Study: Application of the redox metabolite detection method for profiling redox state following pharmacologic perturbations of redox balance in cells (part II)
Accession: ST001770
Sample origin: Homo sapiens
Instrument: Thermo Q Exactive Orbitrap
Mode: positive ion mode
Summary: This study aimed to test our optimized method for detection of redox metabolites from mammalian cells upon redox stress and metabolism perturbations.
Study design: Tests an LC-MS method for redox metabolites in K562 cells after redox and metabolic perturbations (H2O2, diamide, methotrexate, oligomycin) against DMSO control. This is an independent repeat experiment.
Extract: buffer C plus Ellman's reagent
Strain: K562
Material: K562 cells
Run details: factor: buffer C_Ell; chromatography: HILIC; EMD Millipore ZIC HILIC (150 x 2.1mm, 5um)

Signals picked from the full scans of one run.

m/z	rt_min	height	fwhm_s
153.077	0.14	5.6e4	18
210.028	0.17	1.5e5	64
145.142	0.17	5.3e4	27
230.916	0.19	1.8e5	90
546.399	0.19	5.0e4	15
468.298	0.24	5.1e4	37
149.013	0.36	1.0e5	46
234.917	0.39	1.2e5	27
250.891	0.39	7.2e4	27
174.992	0.39	5.3e4	31
460.418	0.39	5.1e4	37
214.180	0.39	5.1e4	27
150.027	0.39	5.1e4	24
710.591	0.39	4.8e4	45
139.112	0.41	5.2e4	9
168.946	0.44	6.4e4	36
416.373	0.44	5.2e4	22
128.953	0.46	6.9e5	8
274.910	0.46	6.3e4	21
253.179	0.46	5.2e4	52
144.982	0.49	6.0e5	94
103.956	0.49	6.0e4	78
212.033	0.51	5.5e4	25
411.178	0.51	4.8e4	39
74.080	0.61	7.5e4	18
183.017	0.61	5.4e4	39
332.279	0.61	5.3e4	53
208.934	0.64	2.4e5	84
141.983	0.64	5.7e4	27
236.113	0.64	5.2e4	36
202.963	0.66	6.5e4	30
213.160	0.66	5.7e4	54
264.145	0.66	5.4e4	27
143.118	0.66	4.8e4	15
128.953	0.69	3.1e5	10
336.326	0.69	5.5e4	27
225.196	0.69	5.2e4	56
214.180	0.71	4.8e4	21
210.181	0.74	1.5e5	18
220.133	0.74	5.4e4	48
158.986	0.76	5.9e4	31
230.175	0.76	5.4e4	18
204.124	0.76	5.0e4	25
256.263	0.76	4.8e4	24
206.103	0.79	5.7e4	12
737.545	0.79	5.5e4	18
246.134	0.79	5.3e4	31
184.001	0.79	5.0e4	22
164.082	0.79	5.0e4	22
193.002	0.81	6.1e5	40
178.986	0.81	3.4e5	34
180.981	0.81	1.7e5	29
151.975	0.81	7.0e4	29
210.124	0.81	6.1e4	25
184.108	0.81	5.9e4	37
220.119	0.81	5.7e4	15
262.165	0.81	5.7e4	55
209.103	0.81	5.5e4	36
216.979	0.81	5.3e4	27
304.175	0.81	5.2e4	43
183.124	0.81	5.1e4	19
280.176	0.81	5.0e4	22
211.108	0.81	5.0e4	16
217.107	0.81	4.9e4	13
122.071	0.84	1.6e5	34
108.056	0.84	1.4e5	21
219.124	0.84	7.7e4	23
192.113	0.84	7.4e4	21
196.108	0.84	7.2e4	28
167.093	0.84	7.1e4	48
260.150	0.84	6.8e4	19
178.097	0.84	6.7e4	28
249.134	0.84	6.2e4	16
290.160	0.84	5.9e4	18
198.124	0.84	5.8e4	43
74.114	0.84	5.8e4	15
232.119	0.84	5.7e4	42
182.129	0.84	5.7e4	46
179.129	0.84	5.6e4	10
248.150	0.84	5.6e4	25
233.139	0.84	5.5e4	19
209.139	0.84	5.4e4	25
230.139	0.84	5.4e4	28
74.103	0.84	5.4e4	13
221.139	0.84	5.4e4	31
205.108	0.84	5.3e4	32
167.118	0.84	5.1e4	24
148.087	0.84	5.0e4	12
139.112	0.86	5.0e4	36
758.219	0.91	4.9e4	29
738.622	0.94	6.1e4	81
125.084	0.94	6.0e4	26
257.153	0.94	6.0e4	21
184.889	0.96	1.3e5	40
162.907	0.96	9.7e4	48
492.453	0.96	5.0e4	60
383.217	0.96	4.9e4	65
146.980	0.99	2.7e5	87
79.021	1.01	5.4e4	51
546.399	1.05	5.2e4	45
399.346	1.05	5.0e4	16
117.091	1.16	5.3e4	15
125.036	1.20	5.7e4	28
400.243	1.20	5.3e4	28
149.082	1.20	4.8e4	26
89.060	1.23	5.0e4	13
242.284	1.27	6.9e4	22
229.191	1.27	4.8e4	11
128.953	1.30	6.0e5	40
74.099	1.30	2.3e5	9
144.927	1.30	2.0e5	40
130.086	1.30	4.9e4	15
234.917	1.34	9.8e4	31
238.180	1.34	5.6e4	32
472.363	1.34	5.3e4	28
220.133	1.34	4.9e4	13
224.881	1.38	6.9e4	40
286.212	1.38	5.5e4	15
236.222	1.38	5.0e4	13
151.087	1.41	5.3e4	9
91.054	1.41	5.1e4	9
250.891	1.41	4.8e4	20
257.152	1.45	5.7e4	28
74.099	1.49	2.1e5	11
164.930	1.49	5.2e4	17
230.175	1.49	4.9e4	28
74.113	1.52	6.1e4	11
89.060	1.52	5.5e4	11
209.154	1.52	5.3e4	22
237.196	1.56	5.6e5	45
625.517	1.60	1.0e6	6
702.538	1.63	8.8e5	56
742.535	1.63	8.4e5	23
488.394	1.63	7.9e5	9
538.519	1.63	7.2e5	11
532.351	1.63	7.1e5	11
728.556	1.63	7.0e5	49
738.504	1.63	6.9e5	15
537.165	1.63	5.3e5	15
512.415	1.67	1.0e6	11
517.388	1.67	9.7e5	11
858.596	1.67	8.8e5	9
89.842	1.67	8.5e5	15
796.581	1.67	8.3e5	15
460.293	1.67	7.8e5	13
86.951	1.67	7.8e5	15
674.510	1.67	7.7e5	19
452.394	1.67	7.6e5	13
445.330	1.67	7.4e5	15
89.840	1.67	6.4e5	17
89.618	1.67	6.3e5	13
86.950	1.67	6.2e5	15
774.563	1.67	5.8e5	9
87.621	1.67	5.7e5	21
444.298	1.67	5.7e5	11
89.617	1.67	5.3e5	15
92.509	1.67	5.3e5	13
548.346	1.67	5.1e5	11
92.732	1.67	4.9e5	15
87.174	1.67	4.8e5	15
504.320	1.67	4.6e5	15
78.614	1.67	4.6e5	15
79.840	1.67	4.5e5	15
822.596	1.67	4.3e5	11
81.617	1.67	4.2e5	9
89.729	1.67	4.1e5	13
90.066	1.67	4.1e5	9
89.952	1.67	4.1e5	15
752.518	1.67	3.8e5	17
91.771	1.67	3.7e5	11
81.616	1.67	3.3e5	19
92.843	1.67	3.0e5	13
92.844	1.67	3.0e5	9
399.249	1.70	1.0e6	11
84.395	1.70	9.7e5	17
84.730	1.70	9.7e5	21
82.955	1.70	8.5e5	9
78.502	1.70	8.4e5	19
87.175	1.70	8.0e5	15
488.324	1.70	7.6e5	13
424.362	1.70	7.3e5	15
401.341	1.70	6.6e5	11
380.336	1.70	6.2e5	13
82.954	1.70	5.7e5	15
726.538	1.70	5.7e5	21
190.145	1.70	5.3e5	26
416.267	1.70	5.3e5	9
78.279	1.70	4.6e5	13
82.730	1.70	4.6e5	17
79.841	1.70	4.4e5	17
87.063	1.70	4.4e5	11
82.951	1.70	4.3e5	17
743.542	1.70	4.3e5	17
92.507	1.70	4.2e5	13
87.734	1.70	4.2e5	9
83.066	1.70	3.8e5	13
81.170	1.70	3.7e5	9
82.842	1.70	2.9e5	9
730.570	1.74	8.0e5	17
125.000	1.74	6.9e5	23
